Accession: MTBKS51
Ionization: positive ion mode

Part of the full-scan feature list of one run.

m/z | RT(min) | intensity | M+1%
833.075 | 0.94 | 2.1e2 | -
820.086 | 0.94 | 2.0e2 | -
263.087 | 0.94 | 1.8e2 | -
396.047 | 0.95 | 1.2e3 | 21
382.069 | 0.95 | 6.6e2 | -
664.100 | 0.95 | 2.8e2 | 34
612.155 | 0.95 | 2.2e2 | 47
856.062 | 0.95 | 2.0e2 | -
513.957 | 0.96 | 5.5e2 | 14
104.107 | 0.96 | 2.4e2 | -
182.032 | 1.28 | 1.9e2 | -
344.080 | 1.28 | 1.6e2 | 18
118.086 | 1.29 | 2.4e2 | -
309.092 | 1.45 | 6.3e2 | -
310.088 | 1.45 | 3.5e2 | 17
308.073 | 1.46 | 2.1e3 | -
179.049 | 1.47 | 3.8e2 | -
1052.191 | 1.47 | 1.9e2 | 50
745.118 | 1.49 | 3.9e2 | 31
411.005 | 1.56 | 2.8e2 | 33
396.049 | 1.56 | 2.8e2 | -
196.044 | 1.56 | 1.0e3 | 12
358.092 | 1.56 | 9.5e2 | 17
795.124 | 1.56 | 2.3e2 | 38
491.964 | 1.57 | 2.7e2 | 27
927.988 | 1.57 | 2.6e2 | 67
359.100 | 1.57 | 1.8e2 | -
332.128 | 1.82 | 7.2e2 | 21
307.077 | 1.87 | 3.1e2 | 31
182.082 | 1.89 | 2.1e2 | 13
132.101 | 1.97 | 3.6e2 | -
372.108 | 1.98 | 2.8e2 | 19
210.061 | 1.98 | 2.7e2 | 13
121.064 | 2.00 | 3.2e2 | 13
132.101 | 2.06 | 3.9e2 | -
345.125 | 2.10 | 3.5e2 | -
180.088 | 2.17 | 1.7e2 | -
538.114 | 2.30 | 9.9e2 | 27
539.116 | 2.31 | 1.9e2 | -
146.062 | 2.37 | 3.2e2 | 11
226.067 | 2.39 | 7.5e2 | -
209.043 | 2.39 | 2.4e2 | -
210.074 | 2.42 | 3.7e2 | -
240.046 | 2.55 | 7.1e2 | -
120.078 | 2.56 | 5.6e2 | -
166.082 | 2.57 | 7.0e2 | -
384.109 | 2.64 | 1.8e2 | -
125.023 | 2.73 | 1.7e2 | 10
238.092 | 2.82 | 1.9e2 | -
192.142 | 2.90 | 1.6e2 | -
180.050 | 3.06 | 7.7e2 | 12
536.117 | 3.06 | 5.5e2 | 25
324.089 | 3.06 | 5.0e2 | -
763.133 | 3.06 | 3.9e2 | 31
395.010 | 3.06 | 3.0e2 | 28
475.971 | 3.06 | 3.0e2 | -
616.072 | 3.06 | 2.1e2 | -
342.097 | 3.07 | 8.8e2 | -
162.041 | 3.07 | 3.4e2 | -
132.048 | 3.07 | 3.0e2 | 9
446.011 | 3.07 | 2.5e2 | 17
474.965 | 3.07 | 1.6e2 | -
188.070 | 3.23 | 3.2e2 | 14
205.097 | 3.23 | 1.6e2 | -
502.977 | 3.33 | 2.6e2 | 25
422.014 | 3.33 | 2.1e2 | -
207.056 | 3.34 | 1.1e3 | -
414.153 | 3.34 | 9.3e2 | 23
369.105 | 3.34 | 8.7e2 | 20
130.065 | 3.34 | 3.6e2 | -
862.197 | 3.34 | 3.3e2 | 36
817.149 | 3.34 | 2.6e2 | -
498.158 | 3.34 | 1.9e2 | -
208.063 | 3.34 | 1.9e2 | -
202.126 | 3.35 | 3.5e2 | -
252.107 | 3.36 | 5.5e2 | 23
404.148 | 3.42 | 2.0e2 | 17
207.062 | 3.42 | 5.0e2 | 20
225.076 | 3.42 | 3.1e2 | -
440.031 | 3.42 | 2.5e2 | -
277.163 | 3.61 | 3.1e2 | 19
369.112 | 3.68 | 2.0e2 | -
741.203 | 3.73 | 1.9e3 | 36
433.104 | 3.73 | 3.3e2 | 24
364.118 | 3.74 | 2.1e2 | -
411.078 | 3.81 | 2.2e2 | -
225.071 | 3.82 | 1.4e3 | -
664.091 | 3.82 | 4.4e2 | -
208.072 | 3.82 | 4.1e2 | -
635.139 | 3.82 | 4.1e2 | 32
665.097 | 3.82 | 3.7e2 | 36
795.209 | 3.82 | 3.4e2 | 32
440.031 | 3.82 | 3.3e2 | -
607.128 | 3.82 | 3.3e2 | 52
790.251 | 3.82 | 3.1e2 | -
827.143 | 3.82 | 3.0e2 | -
386.114 | 3.82 | 2.9e2 | -
441.039 | 3.82 | 2.8e2 | 26
226.079 | 3.82 | 2.5e2 | 21
387.121 | 3.82 | 2.5e2 | -
826.133 | 3.82 | 2.0e2 | -
800.184 | 3.82 | 2.0e2 | 71
425.077 | 3.82 | 2.0e2 | -
224.069 | 3.82 | 1.7e2 | -
409.101 | 3.82 | 1.7e2 | -
399.114 | 3.86 | 7.3e2 | 22
237.068 | 3.86 | 5.9e2 | 18
160.076 | 3.86 | 3.6e2 | -
532.985 | 3.86 | 1.8e2 | -
207.063 | 3.97 | 5.6e2 | -
404.147 | 3.97 | 4.2e2 | 23
225.074 | 3.97 | 3.3e2 | 13
611.143 | 3.97 | 2.9e2 | 26
440.033 | 3.97 | 2.0e2 | -
538.178 | 3.99 | 1.9e2 | -
207.137 | 4.01 | 3.3e2 | -
1343.311 | 4.15 | 4.0e2 | 70
354.116 | 4.16 | 2.2e2 | -
172.098 | 4.16 | 2.0e2 | -
595.150 | 4.25 | 1.2e3 | 33
433.103 | 4.25 | 1.7e2 | -
236.180 | 4.34 | 6.3e2 | -
399.114 | 4.45 | 3.5e2 | 20
237.068 | 4.45 | 3.4e2 | 13
160.076 | 4.45 | 3.1e2 | 13
799.316 | 4.46 | 1.7e2 | 42
579.154 | 4.59 | 2.0e3 | 33
433.104 | 4.60 | 1.0e3 | 27
1075.130 | 4.87 | 1.4e3 | 48
1415.199 | 4.87 | 9.3e2 | 63
698.173 | 4.87 | 6.4e2 | 38
1045.169 | 4.87 | 6.0e2 | 55
1074.123 | 4.87 | 4.0e2 | -
175.039 | 4.87 | 3.4e2 | 18
703.125 | 4.87 | 3.4e2 | 36
527.088 | 4.87 | 1.8e2 | -
647.106 | 4.88 | 2.1e3 | 34
340.071 | 4.88 | 9.3e2 | -
735.064 | 4.88 | 7.6e2 | 32
208.072 | 4.88 | 7.1e2 | 19
323.072 | 4.88 | 6.7e2 | -
341.080 | 4.88 | 6.2e2 | -
207.411 | 4.88 | 6.0e2 | -
207.481 | 4.88 | 4.9e2 | -
358.107 | 4.88 | 4.6e2 | -
679.131 | 4.88 | 3.0e2 | 60
325.054 | 4.88 | 2.8e2 | 22
517.120 | 4.88 | 2.7e2 | 35
633.090 | 4.88 | 2.2e2 | 30
987.168 | 4.88 | 2.1e2 | 51
207.289 | 4.88 | 1.9e2 | -
1038.244 | 4.88 | 1.7e2 | 50
225.075 | 4.89 | 4.0e2 | -
1385.236 | 4.89 | 2.1e2 | 78
392.042 | 4.89 | 1.7e2 | -
436.174 | 4.91 | 2.4e2 | -
469.171 | 4.91 | 2.1e2 | -
239.092 | 4.91 | 1.8e2 | 16
441.128 | 4.91 | 1.7e2 | -
735.064 | 4.96 | 8.0e2 | 35
734.060 | 4.96 | 3.8e2 | -
436.021 | 4.96 | 2.2e2 | -
207.055 | 4.96 | 1.4e3 | -
358.106 | 4.96 | 7.0e2 | 18
435.017 | 4.96 | 3.6e2 | -
705.104 | 4.96 | 3.6e2 | 36
394.999 | 4.96 | 2.8e2 | 23
363.065 | 4.96 | 1.7e2 | -
178.036 | 5.01 | 2.1e2 | 10
575.160 | 5.42 | 1.6e3 | 32
1202.357 | 5.42 | 2.1e2 | 66
592.166 | 5.42 | 1.9e2 | 44
369.112 | 5.73 | 7.8e2 | 23
592.164 | 5.75 | 1.7e2 | 30
543.193 | 6.34 | 1.6e2 | 28
158.962 | 7.83 | 2.9e2 | -
418.215 | 8.96 | 3.1e2 | -
387.170 | 8.96 | 1.6e3 | 32
404.200 | 8.96 | 3.4e2 | 29
790.357 | 8.96 | 2.1e2 | 49
474.240 | 8.96 | 1.7e2 | 36
105.070 | 8.97 | 2.2e2 | 10
484.376 | 12.22 | 1.8e2 | 34
480.448 | 14.74 | 1.7e2 | -
282.274 | 14.91 | 7.1e2 | 26
454.425 | 14.94 | 1.7e2 | -
482.457 | 14.95 | 1.9e2 | -
452.410 | 15.04 | 1.8e2 | -
572.464 | 15.08 | 1.6e2 | -
621.255 | 15.09 | 2.9e3 | 38
620.248 | 15.09 | 1.0e3 | -
440.382 | 15.11 | 1.9e2 | -
496.470 | 15.16 | 2.7e2 | -
466.430 | 15.20 | 2.2e2 | -
492.445 | 15.21 | 2.7e2 | -
182.965 | 15.21 | 1.8e2 | -
112.016 | 15.22 | 5.3e2 | -
480.444 | 15.22 | 2.8e2 | -
562.519 | 15.23 | 1.8e2 | -
506.460 | 15.24 | 3.2e2 | -
